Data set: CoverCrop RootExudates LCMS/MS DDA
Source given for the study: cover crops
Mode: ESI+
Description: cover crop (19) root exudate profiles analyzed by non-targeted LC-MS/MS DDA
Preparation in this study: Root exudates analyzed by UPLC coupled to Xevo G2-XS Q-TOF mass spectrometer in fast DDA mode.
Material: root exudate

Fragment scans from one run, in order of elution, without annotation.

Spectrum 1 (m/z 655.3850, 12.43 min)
# mz	height
598.941	100
281.192	84
615.328	74
313.184	66
614.351	54
375.220	47
457.233	44
593.359	36
279.184	33
299.201	32
283.173	27
573.243	27
89.065	26
217.159	26
509.310	26
374.178	25
593.380	24
614.380	24
279.173	23
280.176	23
297.182	23
335.190	23
347.194	22
615.358	22
281.177	21
471.315	19
313.162	18
294.201	17

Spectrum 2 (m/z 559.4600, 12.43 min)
# mz	height
250.177	100
250.188	40
251.182	15
519.365	11
518.351	8
472.376	7
430.214	6
268.177	5
472.396	5
518.373	4
173.137	3
473.382	3
520.327	2
541.347	2
210.119	2
133.091	2
311.291	2
267.175	2
209.080	2
333.140	2
367.727	2
451.500	2
559.467	2
336.239	2
277.209	2
345.261	2
206.208	1
473.356	1

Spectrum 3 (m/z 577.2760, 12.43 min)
# mz	height
379.243	100
490.358	85
379.260	68
489.358	45
490.380	22
285.189	20
488.351	10
491.359	10
447.308	10
214.145	8
81.075	6
448.240	6
279.178	6
428.045	5
145.120	5
536.398	5
329.223	5
455.814	5
281.197	4
271.168	4
267.175	4
479.172	4
236.175	4
566.480	4
546.361	4
566.455	4
476.452	3
537.291	3

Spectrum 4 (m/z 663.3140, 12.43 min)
# mz	height
618.386	100
622.351	85
351.156	76
623.342	75
495.283	73
591.366	68
621.341	61
623.367	60
305.069	55
461.305	55
516.258	55
281.192	50
617.328	49
623.407	48
383.162	44
464.272	44
395.224	43
175.138	41
337.100	41
624.369	40
156.883	39
338.198	39
619.414	39
620.333	39
326.160	38
359.201	38
603.380	36
101.080	34

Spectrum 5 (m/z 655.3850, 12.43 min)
# mz	height
655.394	100
281.198	5
313.180	5
447.343	5
189.089	4
614.336	4
614.316	4
189.106	4
305.192	3
223.115	3
587.711	3
587.367	3
297.162	3
279.177	3
304.240	2
484.368	2
615.337	2
297.183	2
299.190	2
461.418	2
615.311	2
597.399	2
618.313	2
281.185	2
279.159	2
315.196	2
338.154	2
340.222	2

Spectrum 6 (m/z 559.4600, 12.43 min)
# mz	height
250.178	100
518.354	28
251.181	13
519.365	7
472.371	5
223.121	4
472.400	4
251.194	4
473.385	4
472.356	3
279.143	3
559.465	3
281.204	3
281.187	3
268.181	3
443.489	2
524.284	2
485.388	2
211.119	2
491.273	2
415.299	2
464.415	2
321.828	2
156.951	2
204.184	2
225.124	2
320.232	2
518.319	2

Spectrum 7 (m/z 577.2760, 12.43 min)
# mz	height
379.248	100
490.364	43
490.345	19
489.351	14
491.356	10
537.378	8
489.377	7
267.174	5
314.192	4
189.095	4
123.116	4
488.354	4
532.359	4
534.350	4
283.167	3
425.327	3
536.370	3
112.078	3
222.178	3
211.118	3
293.195	3
379.195	3
439.261	3
305.181	3
474.991	3
506.275	3
515.495	3
306.226	3

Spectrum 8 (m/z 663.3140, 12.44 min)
# mz	height
622.381	100
619.364	85
620.360	85
312.195	68
595.336	66
374.130	64
619.346	63
549.317	63
175.137	60
382.230	59
396.074	51
551.446	51
623.407	51
395.240	49
458.899	49
285.183	47
591.391	42
413.084	41
303.201	40
649.364	40
583.306	38
618.383	38
319.171	37
630.918	37
270.132	36
295.201	36
399.197	36
492.921	36

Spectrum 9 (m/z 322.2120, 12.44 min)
# mz	height
281.053	100
151.091	71
282.053	71
219.098	59
225.135	56
236.146	52
117.065	49
280.164	49
222.091	48
252.167	48
251.162	46
225.159	41
210.133	40
307.235	40
69.066	38
220.111	38
237.150	38
290.142	33
277.093	32
295.103	32
307.037	32
207.045	30
250.118	30
133.096	29
197.133	29
217.193	29
223.127	29
241.177	29

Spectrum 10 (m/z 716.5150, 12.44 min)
# mz	height
137.113	100
492.281	51
175.140	49
624.779	45
325.191	43
429.292	41
529.360	38
595.383	37
308.177	32
576.518	32
699.465	32
408.160	32
597.969	31
301.074	29
221.140	28
226.230	28
279.168	28
570.292	25
676.400	25
507.335	24
157.130	23
482.270	22
553.325	22
557.174	22
564.315	22
213.139	21
258.819	21
635.412	21

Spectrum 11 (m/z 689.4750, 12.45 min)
# mz	height
549.484	100
649.346	65
311.169	26
342.180	24
672.467	24
312.133	23
673.286	20
627.372	18
345.363	18
504.069	18
630.230	16
321.163	16
655.167	16
254.189	14
371.153	14
631.434	14
429.325	14
488.033	14
489.271	14
510.267	14
281.189	13
282.204	13
513.362	13
641.025	13
296.170	12
645.816	12
217.141	11
282.194	11

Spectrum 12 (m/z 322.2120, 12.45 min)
# mz	height
240.150	100
322.217	90
281.056	74
159.117	65
210.129	55
222.125	47
283.078	45
320.232	44
197.124	43
251.159	39
209.115	36
278.134	34
190.999	32
266.189	30
93.070	27
95.052	27
121.103	27
221.075	27
253.189	27
266.094	26
307.218	26
291.107	25
121.030	23
282.051	23

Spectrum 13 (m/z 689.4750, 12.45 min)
# mz	height
549.486	100
649.342	72
285.188	30
296.185	21
211.118	19
642.796	17
225.092	10
209.127	10
435.313	10
295.176	9
336.168	9
629.350	9
415.268	9
452.048	9
347.253	8
146.128	8
275.146	8
313.178	8
343.199	8
513.833	8
337.176	7
337.163	7
408.307	7
195.127	7
598.344	7
609.436	7
644.334	7
649.455	7

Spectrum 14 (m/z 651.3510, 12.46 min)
# mz	height
281.194	100
426.784	39
353.172	36
203.180	30
628.882	26
611.332	25
282.192	24
608.394	24
209.056	22
314.186	20
353.186	18
489.221	16
106.074	15
311.300	15
337.178	15
353.208	15
473.420	15
628.392	15
59.050	15
279.173	15
481.263	15
620.385	15
227.097	13
593.327	13
327.208	13
369.167	13
553.102	13
64.980	12

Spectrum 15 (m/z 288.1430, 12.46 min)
# mz	height
260.145	100
273.169	57
273.156	43
91.064	32
166.091	28
150.097	26
176.070	25
259.134	25
273.138	25
271.085	23
95.092	22
220.127	21
257.130	21
272.152	21
105.066	19
173.103	19
120.025	18
121.101	18
229.152	18
217.014	18
162.032	17
232.114	17
161.127	16
233.124	16

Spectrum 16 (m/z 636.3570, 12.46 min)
# mz	height
343.197	100
443.733	46
625.151	45
174.131	40
279.177	37
307.178	31
537.551	30
591.221	30
318.159	28
136.099	26
185.139	23
296.177	23
459.302	23
521.667	23
212.113	23
281.200	23
294.199	23
419.324	23
295.173	22
331.197	22
591.337	22
618.422	22
165.131	21
219.151	21
279.204	21
308.874	21
625.461	21
231.102	20

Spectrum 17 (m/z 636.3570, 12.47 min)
# mz	height
281.193	100
279.172	87
243.209	76
595.360	70
102.105	68
437.360	52
574.518	47
577.241	46
279.182	42
315.198	37
608.373	31
285.187	30
344.227	30
423.330	30
147.099	28
357.882	27
231.200	26
326.148	26
591.353	26
164.092	25
196.125	25
508.724	25
525.301	25
596.226	25
618.405	25
580.248	24
597.275	23
303.169	22

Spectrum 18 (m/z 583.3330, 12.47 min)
# mz	height
279.183	100
542.270	35
555.334	35
281.198	34
287.177	29
566.365	29
423.193	28
542.318	25
316.203	24
481.250	24
187.151	23
159.108	22
273.187	22
322.274	21
345.223	21
363.243	21
191.098	20
300.215	20
369.220	20
467.310	20
327.200	18
351.135	18
320.204	17
185.119	17
337.169	17
440.381	17
89.059	16
453.295	16

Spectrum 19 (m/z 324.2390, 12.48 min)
# mz	height
266.199	100
284.296	64
155.147	58
81.080	45
170.060	43
239.163	42
310.087	38
227.178	33
307.319	30
200.147	28
282.208	28
81.074	27
221.127	27
250.975	25
142.129	25
283.265	25
245.119	24
279.161	23
321.301	23
156.175	22
230.103	22
306.261	22
150.085	21
93.029	20
75.026	19
83.046	19
253.180	19
255.170	18

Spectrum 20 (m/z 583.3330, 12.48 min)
# mz	height
279.186	100
340.333	52
337.189	47
547.381	41
211.128	40
513.268	39
432.330	36
311.148	34
117.095	31
220.187	27
542.286	27
316.294	25
441.102	25
468.954	25
565.388	24
296.173	23
548.480	23
294.210	23
487.277	23
196.139	22
310.192	22
193.066	21
197.128	19
282.207	19
449.227	19
514.279	19
555.364	19
264.197	18

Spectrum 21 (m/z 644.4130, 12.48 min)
# mz	height
281.191	100
133.087	69
460.279	58
295.173	53
211.110	51
339.693	51
265.103	36
503.352	34
133.989	32
300.178	30
506.826	29
385.219	28
450.302	27
603.252	27
284.211	26
256.213	25
617.365	24
258.143	24
607.370	23
265.200	22
414.293	22
517.446	22
267.182	21
303.206	21
626.375	21
131.076	21
339.143	21
599.387	21

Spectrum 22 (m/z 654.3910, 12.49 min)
# mz	height
654.396	100
279.170	64
281.193	62
313.186	49
579.351	44
313.175	43
295.177	31
377.284	31
111.128	29
638.669	29
591.275	27
297.198	27
167.188	27
355.016	25
274.922	23
580.348	23
612.900	23
165.099	22
286.176	22
325.319	21
535.390	19
618.454	19
312.311	19
407.303	19
414.265	18
579.373	18
270.164	17
295.201	17

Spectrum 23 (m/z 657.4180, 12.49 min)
# mz	height
295.172	100
313.185	83
281.187	80
211.111	75
361.896	75
281.199	65
331.186	62
173.144	58
211.128	58
292.233	57
297.192	56
311.167	56
282.196	53
617.383	50
253.197	49
258.155	49
245.194	44
189.104	43
189.164	43
312.198	40
315.210	40
291.222	39
441.132	37
485.270	37
547.346	37
313.178	36
177.119	36
298.194	36

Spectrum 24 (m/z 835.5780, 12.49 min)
# mz	height
835.569	100
357.064	44
356.078	23
710.470	19
775.565	18
355.077	14
356.062	14
578.124	12
791.553	12
537.332	11
594.962	11
693.583	11
764.488	11
825.562	11
281.058	10
209.031	9
163.857	9
222.092	9
282.054	8
298.081	8
778.491	8
817.358	8
323.145	8
159.138	7
267.208	7
277.176	7
298.120	7
424.950	7

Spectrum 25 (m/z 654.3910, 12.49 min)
# mz	height
295.173	100
579.348	48
279.191	43
279.180	41
279.169	30
619.894	22
301.284	21
210.124	20
238.900	19
211.111	19
609.382	16
343.188	16
297.190	15
609.359	14
283.223	14
610.370	13
618.401	12
315.150	12
612.902	12
333.185	12
281.183	11
335.834	11
214.152	11
372.182	10
431.478	9
580.341	9
613.451	9
217.121	9

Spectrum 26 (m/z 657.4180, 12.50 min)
# mz	height
297.183	100
617.370	95
317.220	78
102.067	70
123.121	70
117.101	65
279.173	63
282.189	63
211.122	62
228.117	62
233.819	61
311.161	59
315.210	59
117.092	57
177.120	57
177.111	54
298.178	54
297.194	53
263.167	53
281.180	53
242.130	49
99.081	46
221.143	45
309.288	44
309.239	42
353.182	42
338.203	41
280.172	40

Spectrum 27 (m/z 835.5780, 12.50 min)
# mz	height
835.582	100
188.107	10
779.433	8
355.076	8
444.289	7
791.303	6
590.360	4
131.114	4
357.079	3
249.062	3
279.183	3
420.869	3
381.015	3
386.946	3
789.351	3
563.507	3
704.445	3
506.113	3
653.034	3
307.205	2
221.087	2
281.054	2
595.372	2
247.168	2
266.993	2
281.196	2
282.057	2
401.981	2

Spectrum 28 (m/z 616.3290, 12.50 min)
# mz	height
575.383	100
250.235	97
435.223	97
391.032	94
435.204	91
235.167	89
500.533	78
531.386	67
227.111	64
334.234	55
428.499	55
611.564	53
281.211	52
346.139	52
321.213	47
191.147	45
186.126	44
279.170	44
491.818	41
580.365	41
147.099	39
279.182	39
286.232	39
296.192	39
313.193	39
159.123	37
272.158	37
520.361	37

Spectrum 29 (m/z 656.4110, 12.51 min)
# mz	height
313.185	100
279.180	93
656.411	92
297.193	86
593.379	80
241.120	67
298.187	54
281.190	50
581.354	44
471.323	40
621.412	40
253.173	33
175.141	32
211.111	28
283.167	28
299.206	28
315.188	28
316.194	28
275.094	26
256.135	26
189.119	24
101.062	22
282.202	22
353.168	22
220.038	21
146.112	20
640.427	20
242.133	20

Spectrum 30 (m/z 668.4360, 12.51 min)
# mz	height
668.443	100
390.317	85
570.393	75
251.134	61
451.304	53
577.049	46
283.263	45
281.205	40
269.138	38
640.060	38
646.083	36
270.120	35
339.159	35
603.414	35
242.132	34
101.065	29
468.316	29
351.162	27
628.393	27
310.170	24
317.225	24
389.011	24
505.345	24
178.112	23
251.183	23
240.230	22
286.145	22
295.169	22
